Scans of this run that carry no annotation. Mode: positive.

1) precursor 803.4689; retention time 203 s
(180.101,777)
(209.125,229)
(303.170,999)
(305.185,284)
(374.212,264)
(387.222,165)
(499.289,422)
(501.296,241)
(502.310,173)
(511.292,853)
(512.294,299)
(513.309,657)
(514.311,338)
(803.469,515)

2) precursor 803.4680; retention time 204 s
(303.172,999)
(304.177,239)
(305.191,239)
(374.208,304)
(387.215,318)
(388.215,190)
(499.289,363)
(501.309,197)
(502.316,266)
(511.289,837)
(512.296,366)
(513.308,774)
(514.315,290)
(634.143,159)

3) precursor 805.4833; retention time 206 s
(148.112,55)
(180.101,186)
(209.127,142)
(305.187,240)
(388.223,71)
(499.294,46)
(501.308,461)
(502.308,151)
(513.308,999)
(514.312,300)
(515.310,46)
(597.368,47)
(803.440,75)
(805.486,243)

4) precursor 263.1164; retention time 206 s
(261.111,999)
(261.217,29)
(263.117,234)

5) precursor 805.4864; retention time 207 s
(180.104,192)
(209.128,138)
(303.174,57)
(305.186,219)
(343.202,57)
(388.223,151)
(389.200,56)
(501.313,406)
(502.308,121)
(513.307,999)
(514.316,373)
(593.334,112)
(597.360,78)
(805.479,288)

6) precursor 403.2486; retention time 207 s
(126.091,216)
(148.109,244)
(168.078,145)
(168.099,235)
(180.104,999)
(209.124,108)
(275.181,148)
(305.176,118)
(307.243,142)
(309.165,161)
(343.202,158)
(371.259,179)
(388.224,238)
(389.271,216)

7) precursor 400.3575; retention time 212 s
(115.959,105)
(149.057,94)
(180.102,159)
(192.151,97)
(221.118,89)
(227.125,83)
(282.072,94)
(326.996,94)
(358.214,102)
(376.995,132)
(378.032,94)
(389.751,89)
(398.224,180)
(400.355,999)

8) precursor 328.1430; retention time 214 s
(171.117,109)
(190.059,99)
(201.077,142)
(222.045,102)
(229.105,115)
(289.132,96)
(293.211,481)
(296.941,102)
(298.124,369)
(299.143,86)
(299.186,99)
(301.959,119)
(311.215,102)
(328.144,999)

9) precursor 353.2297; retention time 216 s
(91.051,81)
(126.093,61)
(135.113,64)
(182.018,86)
(189.138,86)
(232.072,64)
(244.998,107)
(295.120,109)
(323.046,76)
(331.309,142)
(335.197,102)
(351.181,76)
(351.219,117)
(353.230,999)

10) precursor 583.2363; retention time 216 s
(80.053,165)
(89.057,597)
(124.080,270)
(133.083,253)
(168.106,200)
(177.113,385)
(221.137,167)
(431.192,150)
(463.193,194)
(523.219,300)
(524.220,167)
(580.347,144)
(581.356,194)
(583.242,999)

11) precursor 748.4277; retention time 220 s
(89.057,89)
(133.084,395)
(177.111,290)
(180.100,422)
(221.134,101)
(305.186,383)
(331.163,142)
(407.079,69)
(454.241,74)
(455.262,96)
(456.249,999)
(457.248,147)
(746.425,86)
(748.434,101)

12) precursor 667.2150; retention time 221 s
(89.056,24)
(124.077,26)
(133.084,47)
(177.066,20)
(259.094,24)
(337.059,31)
(337.105,549)
(338.110,100)
(339.109,23)
(353.100,999)
(354.104,202)
(355.111,45)
(660.904,22)

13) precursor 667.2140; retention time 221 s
(124.079,43)
(147.081,40)
(166.087,38)
(170.034,39)
(177.120,59)
(222.132,44)
(337.066,45)
(337.104,583)
(338.110,47)
(339.105,60)
(353.101,999)
(354.103,287)
(355.107,94)
(455.762,39)

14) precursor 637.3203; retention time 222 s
(102.067,126)
(124.079,131)
(133.085,135)
(168.106,124)
(180.100,139)
(261.116,86)
(337.104,131)
(345.145,999)
(346.153,195)
(347.157,118)
(559.340,92)
(617.797,92)
(635.427,111)
(637.327,103)

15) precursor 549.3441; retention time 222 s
(134.096,81)
(180.102,999)
(181.106,104)
(245.166,41)
(255.151,27)
(257.166,739)
(258.169,127)
(305.187,456)
(306.191,78)
(337.107,122)
(424.259,81)
(547.322,40)
(547.367,44)
(549.348,222)

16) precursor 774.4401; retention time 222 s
(180.103,598)
(294.209,102)
(301.163,107)
(303.168,262)
(304.178,120)
(357.180,202)
(359.202,152)
(440.538,105)
(470.285,135)
(482.266,336)
(483.268,214)
(484.279,999)
(485.289,159)
(771.304,239)

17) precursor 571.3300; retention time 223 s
(117.992,108)
(124.077,87)
(148.075,90)
(159.118,127)
(202.085,137)
(270.985,113)
(315.173,95)
(327.173,134)
(337.110,161)
(371.152,90)
(423.093,87)
(535.807,100)
(569.287,124)
(571.328,999)

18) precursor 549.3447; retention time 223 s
(134.094,50)
(180.102,983)
(181.103,79)
(245.161,27)
(255.153,35)
(257.166,999)
(258.167,163)
(305.186,561)
(306.187,110)
(337.106,137)
(424.236,21)
(425.273,22)
(547.338,35)
(549.345,252)

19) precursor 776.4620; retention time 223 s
(180.102,539)
(181.104,74)
(303.173,41)
(305.188,195)
(306.193,36)
(357.183,55)
(359.196,151)
(482.270,31)
(484.281,999)
(485.283,209)
(486.288,80)

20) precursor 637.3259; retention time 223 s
(180.103,232)
(305.175,140)
(315.196,143)
(337.109,134)
(338.106,115)
(345.145,999)
(346.137,223)
(347.132,143)
(381.062,118)
(458.135,115)
(565.222,124)
(602.031,127)
(633.821,118)
(635.305,293)

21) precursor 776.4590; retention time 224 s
(180.102,388)
(181.103,35)
(303.171,26)
(305.188,179)
(306.191,62)
(359.197,105)
(360.201,27)
(484.282,999)
(485.286,254)
(486.289,59)
(776.453,101)

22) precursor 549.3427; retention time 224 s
(105.029,91)
(180.104,999)
(181.109,161)
(233.079,143)
(257.167,993)
(258.167,202)
(305.191,382)
(307.162,106)
(314.190,100)
(337.107,528)
(338.107,119)
(547.324,167)
(547.367,169)
(549.342,371)

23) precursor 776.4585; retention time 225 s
(180.102,435)
(181.104,44)
(303.175,62)
(305.187,178)
(306.188,34)
(359.197,150)
(360.205,23)
(484.281,999)
(485.285,263)
(486.284,77)
(776.458,58)

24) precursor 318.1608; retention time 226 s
(126.089,51)
(135.099,31)
(147.062,29)
(150.064,34)
(162.091,34)
(180.101,999)
(181.102,89)
(182.106,40)
(206.050,208)
(224.055,53)
(225.062,77)
(242.068,217)
(310.689,42)
(318.159,120)

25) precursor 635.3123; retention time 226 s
(180.101,149)
(305.184,149)
(331.134,212)
(343.140,67)
(349.147,246)
(350.137,71)
(367.153,249)
(369.142,63)
(456.220,140)
(474.235,68)
(510.226,203)
(511.234,179)
(633.287,80)
(635.315,999)

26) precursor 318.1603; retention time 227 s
(120.079,31)
(122.085,27)
(126.091,81)
(138.092,38)
(150.059,76)
(176.037,27)
(180.102,999)
(181.106,201)
(204.032,39)
(206.049,112)
(224.059,137)
(242.069,204)
(256.098,29)
(258.067,30)

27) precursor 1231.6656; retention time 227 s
(331.134,34)
(349.148,66)
(367.156,40)
(456.219,56)
(457.219,18)
(510.227,138)
(511.227,39)
(619.345,23)
(635.312,246)
(636.315,78)
(637.322,21)
(641.333,28)
(1229.651,55)
(1231.664,999)

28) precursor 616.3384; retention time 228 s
(148.073,79)
(180.101,360)
(181.103,33)
(202.085,259)
(289.943,40)
(305.184,142)
(306.190,66)
(315.168,999)
(316.173,113)
(327.169,371)
(328.171,42)
(367.161,37)
(510.221,44)
(540.006,76)

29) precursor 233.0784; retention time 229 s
(167.952,63)
(172.966,73)
(201.001,54)
(209.063,114)
(210.959,67)
(219.030,57)
(219.113,73)
(226.900,89)
(229.052,63)
(233.079,999)

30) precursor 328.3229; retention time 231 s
(80.945,45)
(91.051,47)
(149.134,55)
(162.125,55)
(169.096,57)
(186.220,48)
(201.043,48)
(219.054,93)
(241.147,66)
(265.227,74)
(269.135,104)
(289.033,52)
(295.192,48)
(328.326,999)

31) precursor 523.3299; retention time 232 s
(101.060,93)
(180.100,619)
(231.150,999)
(277.188,110)
(305.184,380)
(305.216,120)
(306.191,103)
(355.128,93)
(437.150,133)
(469.418,103)
(514.854,100)
(521.225,170)
(521.341,143)
(523.328,213)

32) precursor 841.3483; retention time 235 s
(181.101,52)
(207.067,54)
(223.142,46)
(319.052,45)
(481.976,55)
(523.253,43)
(541.252,58)
(547.363,51)
(548.340,57)
(550.339,55)
(701.309,48)
(781.332,135)
(837.420,55)
(841.347,999)

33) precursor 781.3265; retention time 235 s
(310.259,63)
(373.291,100)
(384.184,63)
(385.220,69)
(391.289,63)
(465.298,85)
(506.585,63)
(535.763,67)
(624.055,93)
(661.284,130)
(721.281,67)
(746.362,85)
(779.465,93)
(781.332,999)

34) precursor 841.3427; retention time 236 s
(257.166,55)
(303.168,41)
(448.249,40)
(526.972,40)
(581.626,41)
(658.946,40)
(661.274,100)
(721.305,108)
(781.335,196)
(781.467,60)
(782.318,97)
(802.317,46)
(839.454,49)
(841.344,999)

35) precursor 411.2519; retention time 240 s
(107.086,66)
(149.071,52)
(187.053,60)
(191.179,46)
(201.127,44)
(267.046,52)
(281.029,62)
(318.233,44)
(329.218,56)
(332.979,86)
(365.978,78)
(409.208,66)
(409.313,72)
(411.257,999)

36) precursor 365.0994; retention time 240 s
(162.977,177)
(180.989,999)
(211.086,383)
(223.091,215)
(223.131,317)
(237.041,168)
(253.006,177)
(272.128,215)
(294.832,233)
(295.694,196)
(315.116,177)
(345.272,196)
(347.256,215)
(349.272,262)

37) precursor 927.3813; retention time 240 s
(195.118,57)
(205.120,57)
(273.076,70)
(429.262,57)
(437.193,104)
(539.330,61)
(545.316,59)
(764.266,76)
(786.491,57)
(807.346,64)
(845.684,57)
(866.763,61)
(867.369,265)
(927.380,999)

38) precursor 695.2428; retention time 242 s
(335.188,120)
(337.076,100)
(337.104,480)
(338.108,143)
(381.126,999)
(382.133,256)
(383.137,196)
(443.225,97)
(444.231,107)
(510.208,103)
(559.744,103)
(663.863,103)
(676.249,100)
(693.450,143)

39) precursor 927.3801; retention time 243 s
(285.079,77)
(289.080,80)
(603.260,97)
(611.331,97)
(634.614,87)
(716.564,82)
(747.290,80)
(808.360,80)
(867.358,155)
(868.374,107)
(869.364,80)
(923.511,80)
(925.354,95)
(927.376,999)

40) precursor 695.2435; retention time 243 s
(161.122,99)
(180.101,75)
(263.147,109)
(335.222,152)
(337.110,280)
(338.106,118)
(381.132,999)
(382.133,309)
(383.140,104)
(640.988,80)
(644.882,77)
(679.606,82)
(693.390,111)
(693.432,111)

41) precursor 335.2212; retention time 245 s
(149.060,73)
(160.985,19)
(197.006,22)
(217.076,19)
(234.098,22)
(263.099,26)
(267.098,22)
(288.790,30)
(304.678,33)
(313.203,21)
(316.187,19)
(317.656,27)
(333.204,149)
(335.222,999)

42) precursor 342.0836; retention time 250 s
(105.031,681)
(106.033,71)
(149.059,999)
(150.061,106)
(220.988,53)
(239.001,163)
(265.015,204)
(267.020,36)
(281.031,83)
(283.027,713)
(284.029,93)
(285.030,78)
(340.116,52)
(342.084,168)

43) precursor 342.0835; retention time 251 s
(105.031,606)
(149.059,999)
(150.063,73)
(163.074,78)
(182.975,56)
(220.988,93)
(238.999,112)
(265.016,135)
(266.020,54)
(267.014,60)
(283.027,709)
(284.029,125)
(340.109,93)
(342.085,176)

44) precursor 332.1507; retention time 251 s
(105.031,82)
(149.059,999)
(150.062,67)
(160.989,21)
(215.024,22)
(267.055,27)

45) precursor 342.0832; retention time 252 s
(105.031,825)
(106.035,131)
(149.059,999)
(150.058,82)
(163.074,248)
(238.998,183)
(265.017,236)
(267.013,66)
(283.026,493)
(284.031,97)
(285.023,89)
(340.114,97)
(340.250,51)
(342.084,238)

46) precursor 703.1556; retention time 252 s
(102.065,51)
(389.051,357)
(389.195,48)
(389.250,69)
(390.053,75)
(391.043,63)
(407.057,999)
(408.066,118)
(409.055,246)
(410.056,66)
(430.070,80)
(464.272,54)
(667.323,54)
(703.161,82)

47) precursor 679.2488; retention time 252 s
(124.079,29)
(141.167,31)
(301.039,29)
(325.039,31)
(337.106,420)
(338.107,181)
(363.120,40)
(365.137,999)
(366.139,154)
(477.030,34)
(499.734,35)
(571.988,41)
(669.861,29)
(676.366,32)

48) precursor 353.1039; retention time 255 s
(233.079,999)
(234.081,129)
(235.080,27)
(298.007,24)
(331.037,20)
(331.309,55)
(343.858,23)
(353.100,492)

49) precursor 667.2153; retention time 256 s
(333.200,21)
(337.106,999)
(337.164,22)
(338.106,208)
(339.111,25)
(353.100,108)
(355.215,27)

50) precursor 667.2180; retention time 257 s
(133.022,41)
(163.115,40)
(337.107,999)
(337.210,48)
(337.239,61)
(338.110,306)
(339.114,50)
(343.963,50)
(351.178,56)
(352.226,56)
(353.093,109)
(357.181,37)
(359.083,37)
(655.129,58)

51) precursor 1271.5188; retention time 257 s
(351.091,67)
(491.122,59)
(770.072,57)
(805.639,57)
(967.147,61)
(972.474,55)
(1065.601,55)
(1091.473,55)
(1145.452,72)
(1151.498,59)
(1211.462,67)
(1261.622,61)
(1265.129,59)
(1271.526,999)

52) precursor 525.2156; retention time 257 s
(233.188,67)
(261.011,77)
(289.066,79)
(291.093,74)
(306.074,74)
(342.249,72)
(371.215,67)
(418.195,70)
(430.105,70)
(454.320,70)
(522.357,77)
(523.167,107)
(523.274,77)
(525.213,999)

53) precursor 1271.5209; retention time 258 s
(141.056,54)
(205.112,56)
(337.109,98)
(539.284,56)
(616.018,59)
(641.933,56)
(754.242,75)
(871.263,63)
(879.475,61)
(944.338,56)
(1003.843,59)
(1173.444,63)
(1227.653,253)
(1271.526,999)

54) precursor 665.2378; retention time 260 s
(89.056,51)
(177.115,32)
(278.160,60)
(305.176,34)
(337.105,675)
(338.111,223)
(350.257,35)
(351.122,999)
(352.124,318)
(353.120,30)
(487.260,31)
(494.471,36)
(608.705,30)
(622.029,33)

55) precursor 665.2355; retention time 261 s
(323.259,23)
(331.184,22)
(335.122,36)
(337.106,781)
(338.111,195)
(351.121,999)
(352.128,274)
(353.133,33)
(357.143,28)
(387.180,27)
(431.103,28)
(451.265,23)
(654.754,26)
(663.395,24)

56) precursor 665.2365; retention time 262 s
(86.095,48)
(243.094,51)
(337.108,498)
(338.111,158)
(351.124,999)
(352.128,116)
(352.224,55)
(353.123,42)
(365.150,57)
(641.984,61)
(663.322,46)
(663.396,51)
(663.448,114)
(663.663,56)

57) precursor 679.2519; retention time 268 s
(337.105,999)
(338.110,181)
(339.115,35)
(365.137,511)
(366.141,137)
(367.142,24)
(676.900,21)

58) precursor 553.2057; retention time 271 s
(89.056,75)
(149.058,60)
(150.067,25)
(166.088,27)
(193.081,34)
(221.138,26)
(249.150,25)
(333.100,63)
(341.122,24)
(451.216,37)
(551.321,176)
(551.566,105)
(551.657,36)
(553.206,999)

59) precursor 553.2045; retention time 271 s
(85.098,24)
(89.055,28)
(133.083,67)
(287.069,20)
(334.099,22)
(349.182,29)
(493.247,36)
(509.343,26)
(550.654,25)
(550.970,21)
(551.326,124)
(551.565,101)
(551.653,100)
(553.205,999)

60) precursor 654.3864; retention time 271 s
(133.085,50)
(221.140,35)
(333.221,24)
(337.105,999)
(337.208,26)
(338.110,163)
(339.113,25)
(375.222,25)
(651.316,26)
(651.348,27)
(652.032,25)
(652.388,75)
(652.726,54)
(654.383,482)

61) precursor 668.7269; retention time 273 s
(89.056,66)
(117.086,73)
(133.085,96)
(165.092,82)
(166.091,82)
(177.107,85)
(188.105,73)
(221.142,104)
(247.206,109)
(327.257,70)
(366.142,97)
(513.162,64)
(667.083,136)
(668.723,999)

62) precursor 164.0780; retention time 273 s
(105.031,999)
(106.034,146)
(164.078,482)

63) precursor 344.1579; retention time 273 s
(105.031,128)
(163.075,999)
(164.078,101)

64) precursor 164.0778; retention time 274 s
(105.030,999)
(106.034,156)
(164.078,427)

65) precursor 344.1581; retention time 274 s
(105.031,127)
(163.074,999)
(164.078,100)

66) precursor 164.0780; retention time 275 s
(105.031,999)
(106.033,113)
(164.078,408)

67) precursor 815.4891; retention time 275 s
(89.054,15)
(133.083,63)
(165.091,21)
(175.098,19)
(177.114,57)
(221.139,27)
(247.209,14)
(291.230,15)
(772.935,17)
(782.491,19)
(812.478,54)
(813.011,141)
(813.504,134)
(815.486,999)

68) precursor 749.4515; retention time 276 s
(89.057,49)
(131.070,19)
(133.085,71)
(155.097,17)
(166.088,19)
(177.112,63)
(199.127,21)
(221.140,43)
(265.164,19)
(291.230,26)
(746.437,38)
(746.971,175)
(747.471,133)
(749.448,999)

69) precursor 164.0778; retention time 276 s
(105.031,999)
(106.034,176)
(164.077,339)

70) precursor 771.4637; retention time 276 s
(89.057,43)
(133.084,54)
(177.112,21)
(199.126,21)
(221.139,20)
(291.233,30)
(365.139,30)
(427.109,49)
(433.055,24)
(760.466,24)
(768.448,33)
(768.981,169)
(769.487,150)
(771.461,999)

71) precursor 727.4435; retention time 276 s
(89.056,35)
(121.062,13)
(133.085,77)
(177.112,55)
(221.138,40)
(243.152,27)
(247.207,21)
(265.163,23)
(291.234,29)
(381.112,12)
(724.426,44)
(724.953,123)
(725.454,108)
(727.434,999)

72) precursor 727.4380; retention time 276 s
(89.057,25)
(133.084,46)
(155.098,15)
(177.112,36)
(221.140,30)
(243.151,17)
(247.207,19)
(265.167,20)
(291.234,22)
(716.444,22)
(724.422,34)
(724.956,143)
(725.459,129)
(727.436,999)

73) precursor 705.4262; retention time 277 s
(365.137,999)
(366.140,199)
(702.941,28)
(705.422,243)

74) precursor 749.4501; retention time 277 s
(89.056,32)
(133.084,36)
(144.077,16)
(177.113,48)
(188.101,16)
(247.206,24)
(254.146,25)
(291.231,31)
(738.465,17)
(738.957,20)
(746.444,25)
(746.968,140)
(747.470,131)
(749.446,999)

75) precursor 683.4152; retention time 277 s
(89.056,28)
(133.084,60)
(177.112,41)
(199.124,21)
(221.140,33)
(291.234,39)
(337.105,26)
(338.109,23)
(365.136,61)
(366.140,62)
(680.396,22)
(680.930,115)
(681.431,69)
(683.408,999)

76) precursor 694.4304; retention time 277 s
(89.056,700)
(133.086,895)
(144.077,539)
(210.119,430)
(247.208,412)
(254.142,612)
(291.231,795)
(311.206,582)
(451.231,374)
(661.390,435)
(691.395,999)
(691.899,891)
(692.400,702)
(694.437,695)

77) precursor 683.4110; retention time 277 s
(89.057,30)
(133.085,42)
(177.111,26)
(221.138,19)
(243.153,19)
(291.234,26)
(365.134,43)
(366.140,38)
(672.414,19)
(672.918,21)
(680.397,20)
(680.932,140)
(681.430,100)
(683.408,999)

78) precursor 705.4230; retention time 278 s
(89.056,19)
(131.069,11)
(133.084,49)
(177.112,29)
(188.102,12)
(291.233,20)
(365.137,354)
(366.142,72)
(367.147,16)
(694.426,22)
(702.403,13)
(702.945,106)
(703.442,77)
(705.421,999)

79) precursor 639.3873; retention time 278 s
(87.040,15)
(89.057,36)
(133.085,50)
(155.100,19)
(165.089,16)
(177.112,29)
(221.140,38)
(243.154,23)
(247.207,22)
(291.233,29)
(636.373,33)
(636.903,90)
(637.404,86)
(639.383,999)

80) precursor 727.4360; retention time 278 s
(85.096,13)
(89.056,19)
(133.084,48)
(165.091,20)
(166.088,17)
(177.112,63)
(188.105,14)
(291.233,33)
(407.201,14)
(716.432,24)
(724.427,34)
(724.957,128)
(725.459,135)
(727.435,999)

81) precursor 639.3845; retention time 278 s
(89.057,34)
(133.085,33)
(155.098,15)
(177.113,35)
(221.140,21)
(243.152,13)
(247.207,13)
(265.165,15)
(291.233,20)
(628.893,15)
(636.370,26)
(636.904,81)
(637.406,87)
(639.383,999)

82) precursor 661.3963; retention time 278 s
(89.055,14)
(133.083,24)
(177.112,30)
(188.103,12)
(221.141,17)
(247.205,16)
(291.234,12)
(650.402,18)
(650.905,24)
(658.381,23)
(658.917,88)
(659.056,11)
(659.419,63)
(661.395,999)

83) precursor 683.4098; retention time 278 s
(89.056,37)
(133.083,34)
(155.100,23)
(177.110,31)
(221.137,29)
(291.234,31)
(337.107,20)
(338.105,16)
(365.141,49)
(366.144,60)
(680.393,16)
(680.933,113)
(681.429,81)
(683.408,999)

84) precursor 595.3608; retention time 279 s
(89.057,36)
(121.064,13)
(133.085,42)
(155.098,17)
(166.088,15)
(177.111,40)
(221.140,15)
(265.165,17)
(291.233,22)
(584.366,18)
(592.352,28)
(592.878,72)
(593.384,45)
(595.356,999)

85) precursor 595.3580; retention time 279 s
(89.057,17)
(133.085,52)
(144.075,12)
(155.101,15)
(165.091,18)
(177.112,32)
(221.137,21)
(291.231,15)
(584.365,13)
(584.864,23)
(592.349,29)
(592.875,53)
(593.377,39)
(595.356,999)

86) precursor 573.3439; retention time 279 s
(89.056,44)
(121.063,15)
(124.078,17)
(133.085,42)
(144.076,17)
(177.111,31)
(199.127,15)
(221.139,19)
(291.230,20)
(562.348,24)
(570.333,30)
(570.873,36)
(571.375,24)
(573.343,999)

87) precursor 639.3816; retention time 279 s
(89.056,20)
(124.078,13)
(133.085,66)
(165.093,15)
(177.112,35)
(221.141,18)
(265.162,14)
(291.229,21)
(628.383,25)
(628.892,15)
(636.374,24)
(636.902,53)
(637.404,61)
(639.382,999)

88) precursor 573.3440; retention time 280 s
(89.056,13)
(133.084,26)
(177.114,31)
(199.126,15)
(254.143,15)
(337.109,14)
(562.869,19)
(570.325,17)
(570.658,27)
(570.855,47)
(571.002,14)
(571.331,38)
(571.375,25)
(573.343,999)

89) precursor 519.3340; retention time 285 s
(133.083,28)
(517.371,999)
(519.334,535)

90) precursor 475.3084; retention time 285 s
(89.057,42)
(133.082,21)
(473.345,999)
(475.307,595)

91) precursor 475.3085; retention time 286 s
(85.097,25)
(89.056,23)
(133.083,46)
(177.109,32)
(473.346,999)
(475.306,868)

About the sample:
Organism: Homo sapiens
MS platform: maXis
Study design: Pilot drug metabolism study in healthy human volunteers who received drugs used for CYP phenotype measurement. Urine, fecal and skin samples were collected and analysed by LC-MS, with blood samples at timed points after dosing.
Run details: clinical group: healthy; material: feces
Dataset: DrugMetabolism
Accession: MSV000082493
